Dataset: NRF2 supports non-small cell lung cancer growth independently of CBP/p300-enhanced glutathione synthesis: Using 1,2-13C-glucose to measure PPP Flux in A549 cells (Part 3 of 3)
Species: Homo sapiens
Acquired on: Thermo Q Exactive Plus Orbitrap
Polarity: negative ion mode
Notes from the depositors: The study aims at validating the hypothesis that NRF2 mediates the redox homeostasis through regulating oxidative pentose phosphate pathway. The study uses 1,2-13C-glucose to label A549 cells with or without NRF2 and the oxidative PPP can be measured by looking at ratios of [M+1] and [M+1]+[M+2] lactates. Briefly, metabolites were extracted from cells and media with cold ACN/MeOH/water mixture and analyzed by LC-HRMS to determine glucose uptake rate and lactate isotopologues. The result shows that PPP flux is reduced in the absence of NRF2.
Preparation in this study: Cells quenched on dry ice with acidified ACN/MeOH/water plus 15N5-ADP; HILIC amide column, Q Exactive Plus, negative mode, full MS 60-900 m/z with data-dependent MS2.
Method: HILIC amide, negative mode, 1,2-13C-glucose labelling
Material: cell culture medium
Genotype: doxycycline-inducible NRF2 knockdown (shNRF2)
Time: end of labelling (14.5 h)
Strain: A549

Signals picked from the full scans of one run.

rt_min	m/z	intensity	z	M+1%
6.17	120.021	1.1e5	-	-
6.17	154.938	8.4e4	-	-
6.18	94.979	1.0e6	-	-
6.21	112.954	3.3e5	-	-
6.21	511.091	8.0e4	-	-
6.21	155.063	8.0e4	-	-
6.21	383.317	1.1e5	-	-
6.22	125.899	2.3e5	-	-
6.22	155.007	8.3e4	-	-
6.22	351.860	7.2e4	-	-
6.23	217.011	1.1e5	-	-
6.24	135.944	6.6e5	-	-
6.24	279.997	8.6e4	-	-
6.24	282.545	8.2e4	-	-
6.25	146.907	9.9e4	-	-
6.27	142.015	1.3e5	-	-
6.28	117.927	8.1e5	-	-
6.29	96.968	1.6e6	-	-
6.30	123.901	6.5e5	-	-
6.30	125.899	2.4e5	-	-
6.32	217.011	1.3e5	-	-
6.32	117.927	7.6e5	-	-
6.33	137.026	8.9e4	-	-
6.34	155.063	8.2e4	-	-
6.35	384.389	7.3e4	-	-
6.35	125.899	2.1e5	-	-
6.35	365.054	1.9e5	-	-
6.35	123.901	6.0e5	-	-
6.35	216.992	7.8e4	-	-
6.36	61.971	2.5e5	-	-
6.36	377.731	9.3e4	-	-
6.36	155.007	9.1e4	-	-
6.37	164.011	2.3e5	-	-
6.37	154.938	8.6e4	-	-
6.37	217.011	1.3e5	-	-
6.38	117.927	7.7e5	-	-
6.38	155.007	8.5e4	-	-
6.39	125.899	2.3e5	-	-
6.40	116.933	3.8e5	-	-
6.40	154.994	1.0e5	-	-
